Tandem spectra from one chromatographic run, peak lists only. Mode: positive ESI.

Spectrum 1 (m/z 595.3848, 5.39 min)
MZ & relative abundance (%) \\
595.382 & 100 \\
509.272 & 16 \\
510.272 & 5 \\

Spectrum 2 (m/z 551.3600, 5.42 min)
MZ & relative abundance (%) \\
551.354 & 100 \\
465.246 & 19 \\
466.253 & 7 \\
303.133 & 4 \\

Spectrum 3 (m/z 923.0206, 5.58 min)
MZ & relative abundance (%) \\
923.013 & 100 \\
789.989 & 89 \\
677.969 & 77 \\
247.935 & 69 \\
321.929 & 57 \\
565.958 & 38 \\
248.924 & 32 \\
453.952 & 31 \\
229.924 & 30 \\
433.941 & 29 \\
319.934 & 28 \\
250.913 & 27 \\
431.942 & 20 \\
341.936 & 18 \\
299.924 & 17 \\

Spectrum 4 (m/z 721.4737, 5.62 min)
MZ & relative abundance (%) \\
721.472 & 100 \\
521.284 & 2 \\

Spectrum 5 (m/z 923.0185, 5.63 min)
MZ & relative abundance (%) \\
923.014 & 100 \\
789.997 & 69 \\
319.932 & 49 \\
321.935 & 45 \\
677.978 & 42 \\
247.933 & 26 \\
433.946 & 25 \\
565.965 & 24 \\
245.940 & 22 \\
431.950 & 20 \\
451.947 & 19 \\
249.927 & 17 \\
250.916 & 17 \\
229.927 & 17 \\
453.950 & 16 \\
248.920 & 16 \\

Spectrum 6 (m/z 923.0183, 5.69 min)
MZ & relative abundance (%) \\
923.013 & 100 \\
321.931 & 45 \\
789.994 & 42 \\
677.980 & 41 \\
565.963 & 28 \\
245.936 & 21 \\
247.933 & 20 \\
250.912 & 19 \\
453.946 & 16 \\
451.954 & 15 \\
341.940 & 15 \\
791.003 & 14 \\
248.916 & 13 \\
229.922 & 13 \\
256.964 & 13 \\
259.948 & 13 \\
320.921 & 13 \\

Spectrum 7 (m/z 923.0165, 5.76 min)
MZ & relative abundance (%) \\
923.016 & 100 \\
789.997 & 81 \\
321.927 & 69 \\
247.935 & 48 \\
677.976 & 42 \\
431.939 & 32 \\
245.937 & 31 \\
319.932 & 29 \\
229.925 & 27 \\
453.955 & 25 \\
248.921 & 24 \\
433.946 & 23 \\
341.938 & 23 \\
299.932 & 22 \\
565.966 & 22 \\

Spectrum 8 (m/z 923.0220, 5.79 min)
MZ & relative abundance (%) \\
923.009 & 100 \\
789.987 & 76 \\
677.977 & 59 \\
250.917 & 52 \\
321.928 & 47 \\
247.932 & 38 \\
229.922 & 35 \\
565.966 & 33 \\
453.943 & 31 \\
319.938 & 29 \\
299.924 & 25 \\
790.986 & 25 \\
238.957 & 25 \\
678.968 & 25 \\
523.959 & 21 \\
675.998 & 20 \\

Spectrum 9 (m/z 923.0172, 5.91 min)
MZ & relative abundance (%) \\
923.014 & 100 \\
789.991 & 60 \\
677.981 & 50 \\
321.932 & 37 \\
319.934 & 35 \\
250.914 & 29 \\
248.917 & 26 \\
453.954 & 24 \\
565.970 & 22 \\
229.922 & 21 \\
545.955 & 19 \\
247.930 & 19 \\
299.923 & 17 \\

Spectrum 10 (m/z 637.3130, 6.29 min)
MZ & relative abundance (%) \\
337.025 & 100 \\
393.087 & 48 \\
525.179 & 24 \\
469.121 & 18 \\
338.026 & 14 \\
581.242 & 13 \\
526.184 & 8 \\
394.093 & 8 \\
147.114 & 7 \\
260.989 & 5 \\
582.241 & 5 \\

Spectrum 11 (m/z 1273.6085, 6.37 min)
MZ & relative abundance (%) \\
581.243 & 100 \\
637.304 & 67 \\
337.024 & 34 \\
638.307 & 29 \\
393.089 & 28 \\
582.245 & 26 \\
525.181 & 22 \\
639.532 & 11 \\
526.182 & 7 \\
640.529 & 7 \\
367.293 & 7 \\
469.116 & 6 \\
338.029 & 6 \\
583.257 & 6 \\
639.312 & 5 \\
349.291 & 4 \\
239.048 & 4 \\
659.282 & 3 \\

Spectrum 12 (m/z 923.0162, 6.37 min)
MZ & relative abundance (%) \\
923.013 & 100 \\
789.988 & 43 \\
677.978 & 28 \\
250.917 & 28 \\
321.934 & 28 \\
565.961 & 27 \\
247.933 & 23 \\
433.943 & 21 \\
543.961 & 20 \\
659.294 & 19 \\
319.930 & 16 \\

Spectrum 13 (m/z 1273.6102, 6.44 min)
MZ & relative abundance (%) \\
581.243 & 100 \\
637.306 & 71 \\
337.024 & 33 \\
393.086 & 31 \\
582.245 & 28 \\
525.179 & 24 \\
638.307 & 22 \\
469.116 & 6 \\
526.182 & 6 \\
583.251 & 5 \\
639.310 & 5 \\
394.090 & 4 \\
338.028 & 4 \\
239.047 & 4 \\

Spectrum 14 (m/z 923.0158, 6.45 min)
MZ & relative abundance (%) \\
923.010 & 100 \\
789.989 & 69 \\
321.929 & 60 \\
677.975 & 56 \\
247.935 & 50 \\
565.970 & 35 \\
451.943 & 27 \\
319.929 & 25 \\
289.201 & 21 \\
288.196 & 21 \\
229.922 & 21 \\
545.951 & 20 \\
453.952 & 19 \\

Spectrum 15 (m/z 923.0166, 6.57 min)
MZ & relative abundance (%) \\
923.007 & 100 \\
247.934 & 71 \\
677.978 & 68 \\
321.931 & 65 \\
789.994 & 55 \\
229.921 & 42 \\
319.936 & 35 \\
431.942 & 29 \\
250.911 & 26 \\
565.965 & 24 \\
342.919 & 22 \\

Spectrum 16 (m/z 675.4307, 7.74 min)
MZ & relative abundance (%) \\
675.426 & 100 \\
673.502 & 4 \\

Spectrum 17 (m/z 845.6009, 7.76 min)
MZ & relative abundance (%) \\
845.600 & 100 \\
645.409 & 4 \\
809.552 & 2 \\

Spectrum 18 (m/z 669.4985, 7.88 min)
MZ & relative abundance (%) \\
669.496 & 100 \\
413.278 & 4 \\
469.318 & 3 \\

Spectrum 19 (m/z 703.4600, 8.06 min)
MZ & relative abundance (%) \\
703.455 & 100 \\
429.336 & 5 \\
569.383 & 3 \\
419.176 & 3 \\

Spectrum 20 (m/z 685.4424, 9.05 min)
MZ & relative abundance (%) \\
685.439 & 100 \\

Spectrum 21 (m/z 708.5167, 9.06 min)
MZ & relative abundance (%) \\
495.267 & 100 \\
327.080 & 50 \\
439.205 & 45 \\
496.270 & 27 \\
383.142 & 21 \\
551.330 & 17 \\
328.085 & 12 \\
440.210 & 10 \\
552.333 & 8 \\
251.049 & 8 \\
384.149 & 7 \\
497.277 & 3 \\
441.202 & 3 \\

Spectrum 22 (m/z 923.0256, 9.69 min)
MZ & relative abundance (%) \\
321.926 & 100 \\
565.959 & 91 \\
789.990 & 90 \\
677.975 & 73 \\
319.930 & 60 \\
453.943 & 57 \\
433.941 & 56 \\
247.937 & 55 \\
250.914 & 53 \\
431.943 & 51 \\
791.000 & 40 \\

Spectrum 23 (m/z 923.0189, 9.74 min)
MZ & relative abundance (%) \\
923.008 & 100 \\
321.931 & 63 \\
789.991 & 51 \\
677.976 & 46 \\
247.936 & 33 \\
229.919 & 21 \\
319.939 & 17 \\
565.963 & 17 \\
250.906 & 16 \\
545.970 & 14 \\
563.956 & 14 \\

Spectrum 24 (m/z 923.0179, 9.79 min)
MZ & relative abundance (%) \\
923.013 & 100 \\
789.988 & 72 \\
321.931 & 45 \\
247.933 & 39 \\
677.972 & 37 \\
453.941 & 21 \\
250.917 & 20 \\
433.942 & 19 \\
319.933 & 18 \\
339.938 & 17 \\
565.965 & 16 \\
229.922 & 16 \\
320.917 & 15 \\
678.984 & 14 \\
248.922 & 13 \\
342.925 & 13 \\
451.950 & 13 \\
299.932 & 11 \\
245.937 & 11 \\
341.931 & 10 \\
790.994 & 10 \\
545.954 & 9 \\

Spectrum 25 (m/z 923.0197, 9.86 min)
MZ & relative abundance (%) \\
923.015 & 100 \\
789.989 & 93 \\
677.975 & 44 \\
321.931 & 38 \\
247.933 & 28 \\
245.934 & 28 \\
299.931 & 25 \\
342.919 & 23 \\
565.956 & 22 \\
229.922 & 20 \\
250.913 & 17 \\
268.928 & 16 \\
339.941 & 16 \\
545.956 & 16 \\
453.948 & 13 \\
433.943 & 13 \\
248.916 & 12 \\
319.935 & 12 \\
317.941 & 11 \\
678.977 & 11 \\
790.999 & 11 \\
431.950 & 10 \\
320.920 & 10 \\
360.937 & 9 \\

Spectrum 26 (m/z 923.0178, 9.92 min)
MZ & relative abundance (%) \\
923.010 & 100 \\
789.990 & 76 \\
321.929 & 56 \\
677.975 & 52 \\
565.957 & 33 \\
247.936 & 32 \\
250.914 & 31 \\
319.937 & 27 \\
299.929 & 25 \\
229.926 & 22 \\
339.942 & 19 \\
256.971 & 17 \\
790.994 & 16 \\
341.934 & 15 \\
248.923 & 14 \\
431.942 & 14 \\
433.947 & 13 \\
451.950 & 13 \\
320.919 & 12 \\
342.925 & 12 \\
543.952 & 11 \\
678.978 & 10 \\
227.925 & 9 \\
228.907 & 9 \\
245.936 & 9 \\
317.938 & 9 \\
246.924 & 9 \\
657.966 & 9 \\
545.953 & 8 \\

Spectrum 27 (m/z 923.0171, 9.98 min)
MZ & relative abundance (%) \\
923.015 & 100 \\
789.993 & 59 \\
321.932 & 55 \\
677.979 & 43 \\
247.937 & 39 \\
250.914 & 25 \\
319.934 & 21 \\
320.917 & 21 \\
565.961 & 21 \\
229.925 & 16 \\
245.937 & 15 \\
248.916 & 14 \\
790.988 & 14 \\
453.952 & 13 \\
545.955 & 12 \\
236.961 & 11 \\
339.947 & 11 \\
433.947 & 11 \\
299.933 & 10 \\
259.944 & 10 \\
431.948 & 10 \\
413.931 & 8 \\
657.977 & 8 \\
341.934 & 8 \\
322.934 & 8 \\
238.956 & 8 \\
234.967 & 7 \\
256.969 & 7 \\

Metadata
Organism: Pseudoalteromonas
MS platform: micrOTOF-Q II
Collection: Technical University of Denmark
Study: Large Pseudoalteromonas v1
Keywords: proteomics
MassIVE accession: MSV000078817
